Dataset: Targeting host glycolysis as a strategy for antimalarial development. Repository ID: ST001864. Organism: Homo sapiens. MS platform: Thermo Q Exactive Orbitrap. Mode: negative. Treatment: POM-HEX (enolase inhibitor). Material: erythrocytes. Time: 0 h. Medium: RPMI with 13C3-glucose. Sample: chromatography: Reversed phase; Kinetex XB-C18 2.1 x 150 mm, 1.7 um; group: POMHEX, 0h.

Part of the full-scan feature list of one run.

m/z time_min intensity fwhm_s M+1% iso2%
61.016 1.23 1.5e6 15 4 -
131.081 1.23 6.3e5 15 6 -
113.023 1.23 5.8e5 11 6 -
173.103 1.23 5.6e5 15 - -
164.071 1.23 4.4e5 5 - -
306.981 1.23 3.8e5 12 - -
224.978 1.23 3.6e5 13 - -
198.975 1.23 2.8e5 10 - -
291.008 1.23 2.7e5 9 - -
168.066 1.23 2.5e5 4 - -
410.903 1.23 2.5e5 11 - -
145.097 1.23 2.3e5 15 - -
378.956 1.23 2.1e5 9 - -
299.099 1.23 1.9e5 4 - -
280.978 1.23 1.7e5 8 - -
370.885 1.23 1.7e5 5 - -
272.908 1.23 1.6e5 5 - -
396.927 1.23 1.6e5 10 - -
298.950 1.23 1.4e5 10 - -
372.882 1.23 1.3e5 9 - -
386.859 1.23 1.2e5 9 - -
216.946 1.23 1.2e5 7 - -
224.076 1.23 1.2e5 18 - -
494.904 1.23 9.9e4 9 - -
200.972 1.23 9.2e4 9 - -
330.898 1.23 8.9e4 9 - -
426.877 1.23 8.6e4 10 - -
207.050 1.23 8.5e4 7 - -
364.812 1.23 7.9e4 4 - -
382.911 1.23 7.2e4 9 - -
348.838 1.23 6.8e4 5 - -
558.936 1.23 6.8e4 8 - -
358.867 1.23 6.5e4 3 - -
227.101 1.23 6.1e4 10 - -
210.060 1.23 6.0e4 7 - -
484.836 1.23 5.9e4 4 - -
568.837 1.23 5.5e4 3 - -
428.875 1.23 4.9e4 7 - -
373.024 1.23 4.8e4 10 - -
247.037 1.23 4.6e4 7 - -
142.974 1.25 2.2e6 14 4 -
209.004 1.25 4.6e5 12 - -
312.927 1.25 4.0e5 10 - -
296.952 1.25 3.5e5 9 - -
394.929 1.25 3.3e5 9 - -
214.949 1.25 3.0e5 9 - -
322.955 1.25 2.9e5 13 - -
404.958 1.25 2.4e5 13 - -
388.985 1.25 2.1e5 12 - -
492.907 1.25 1.7e5 11 - -
328.900 1.25 1.6e5 11 - -
420.932 1.25 1.5e5 13 - -
314.924 1.25 1.5e5 11 - -
412.901 1.25 1.3e5 11 - -
485.003 1.25 1.1e5 13 - -
478.891 1.25 1.1e5 7 - -
243.039 1.25 9.9e4 13 - -
380.953 1.25 8.4e4 6 - -
292.966 1.25 8.4e4 8 - -
590.884 1.25 7.8e4 7 - -
256.966 1.25 6.5e4 11 - -
560.894 1.25 6.4e4 7 - -
460.959 1.25 6.3e4 5 - -
324.953 1.25 6.0e4 7 - -
362.982 1.25 5.9e4 6 - -
164.956 1.25 5.8e4 12 - -
246.075 1.25 5.7e4 5 - -
356.908 1.25 5.5e4 6 - -
568.964 1.25 4.7e4 9 - -
141.016 1.26 2.7e7 13 4 1
223.020 1.26 1.4e6 13 8 -
238.994 1.26 1.1e6 13 - -
320.997 1.26 1.0e6 13 10 8
305.023 1.26 6.6e5 13 10 -
78.957 1.26 4.2e5 18 - -
403.000 1.26 3.9e5 13 - -
254.968 1.26 3.9e5 13 - -
434.948 1.26 3.9e5 13 13 23
387.026 1.26 1.4e5 11 - -
476.933 1.26 1.3e5 9 - -
230.923 1.26 1.1e5 10 - -
338.929 1.26 1.1e5 13 - -
240.992 1.26 9.4e4 13 - -
508.880 1.26 8.6e4 10 - -
574.910 1.26 8.3e4 9 - -
298.932 1.26 8.2e4 13 - -
473.307 1.26 6.6e4 9 - -
189.040 1.26 6.1e4 7 - -
127.995 1.26 5.9e4 12 - -
518.909 1.26 4.9e4 11 - -
606.858 1.26 4.0e4 4 - -
592.882 1.26 3.9e4 7 - -
156.990 1.27 1.2e7 13 5 8
336.971 1.27 8.6e5 13 10 -
418.974 1.27 5.8e5 13 12 15
500.977 1.27 2.2e5 11 - -
240.952 1.27 1.2e5 12 - -
502.935 1.27 9.7e4 12 - -
486.961 1.27 9.0e4 13 - -
170.901 1.27 7.7e4 7 - -
510.878 1.27 7.6e4 6 - -
134.035 1.27 6.3e4 7 - -
187.001 1.27 4.8e4 9 - -
282.976 1.27 4.6e4 5 - -
144.972 1.28 1.7e5 14 - -
150.066 1.28 3.5e4 9 - -
630.902 1.28 3.3e4 7 - -
239.997 1.29 8.1e4 13 - -
121.039 1.29 6.1e4 10 - -
290.861 1.29 4.5e4 7 - -
213.085 1.30 1.3e5 12 - -
450.897 1.30 4.5e4 7 - -
211.929 1.30 3.7e4 4 - -
277.033 1.30 3.6e4 5 - -
91.029 1.31 6.8e4 10 - -
258.984 1.31 3.9e4 4 - -
157.068 1.31 3.1e4 10 - -
106.040 1.32 2.6e5 11 - -
97.039 1.32 2.5e5 14 - -
82.028 1.32 2.2e5 18 - -
614.928 1.32 9.7e4 11 - -
357.050 1.32 6.3e4 10 - -
120.055 1.32 5.9e4 9 - -
93.008 1.32 5.7e4 12 - -
352.920 1.32 4.8e4 7 - -
276.950 1.32 4.3e4 9 - -
548.898 1.32 4.2e4 5 - -
412.883 1.32 4.2e4 8 - -
152.917 1.32 3.7e4 7 - -
124.039 1.32 3.6e4 7 - -
300.890 1.32 2.8e4 5 - -
352.945 1.33 3.4e5 13 8 26
178.972 1.33 2.6e5 15 - -
194.946 1.33 1.6e5 14 - -
141.010 1.33 1.6e5 11 - -
338.969 1.33 1.2e5 13 - -
259.073 1.33 1.1e5 11 - -
532.925 1.33 1.1e5 12 - -
255.107 1.33 1.1e5 13 - -
85.039 1.33 9.6e4 16 - -
314.906 1.33 8.4e4 11 - -
275.047 1.33 8.0e4 8 - -
156.983 1.33 7.6e4 9 - -
229.059 1.33 6.7e4 12 - -
136.943 1.33 5.4e4 13 - -
123.055 1.33 4.7e4 9 - -
534.923 1.33 4.4e4 7 - -
454.939 1.33 3.7e4 3 - -
203.082 1.33 3.2e4 8 - -
81.044 1.33 3.1e4 8 - -
149.035 1.33 2.5e4 11 - -
202.029 1.35 7.8e4 5 - -
264.971 1.35 3.3e4 5 - -
282.958 1.35 2.9e4 6 - -
330.880 1.35 2.9e4 4 - -
160.988 1.36 2.8e5 7 - -
458.967 1.36 6.7e4 7 - -
259.049 1.36 6.2e4 10 - -
263.012 1.36 5.4e4 9 - -
494.957 1.36 5.2e4 5 - -
396.909 1.36 4.8e4 7 - -
490.915 1.36 4.7e4 5 - -
378.922 1.36 4.3e4 5 - -
448.993 1.36 4.1e4 6 - -
382.964 1.36 3.3e4 9 - -
346.974 1.36 3.1e4 3 - -
99.005 1.37 3.6e5 12 - -
516.951 1.37 1.8e5 13 - -
176.962 1.37 1.6e5 7 - -
294.960 1.37 1.4e5 7 - -
376.964 1.37 1.4e5 7 - -
181.008 1.37 1.3e5 9 - -
392.938 1.37 1.3e5 7 - -
196.983 1.37 1.3e5 8 - -
478.983 1.37 1.3e5 6 26 30
278.986 1.37 1.2e5 7 - -
365.032 1.37 1.2e5 7 - -
450.922 1.37 1.2e5 12 - -
360.990 1.37 1.1e5 7 - -
463.009 1.37 1.1e5 6 30 -
598.954 1.37 1.1e5 11 - -
474.940 1.37 8.8e4 7 - -
141.011 1.37 7.9e4 3 - -
582.980 1.37 7.2e4 9 - -
271.082 1.37 6.1e4 11 - -
142.995 1.37 5.6e4 8 - -
362.948 1.37 4.6e4 6 - -
560.986 1.37 4.0e4 5 - -
696.932 1.37 4.0e4 3 - -
243.075 1.37 3.8e4 7 - -
680.957 1.37 3.7e4 3 - -
351.016 1.37 2.9e4 7 - -
78.984 1.38 3.0e6 7 - -
381.006 1.38 1.9e5 7 23 23
396.980 1.38 1.2e5 8 21 24
236.065 1.38 9.4e4 11 - -
146.972 1.38 8.6e4 8 - -
310.934 1.38 5.4e4 8 - -
262.955 1.38 5.3e4 5 - -
366.990 1.38 4.8e4 8 - -
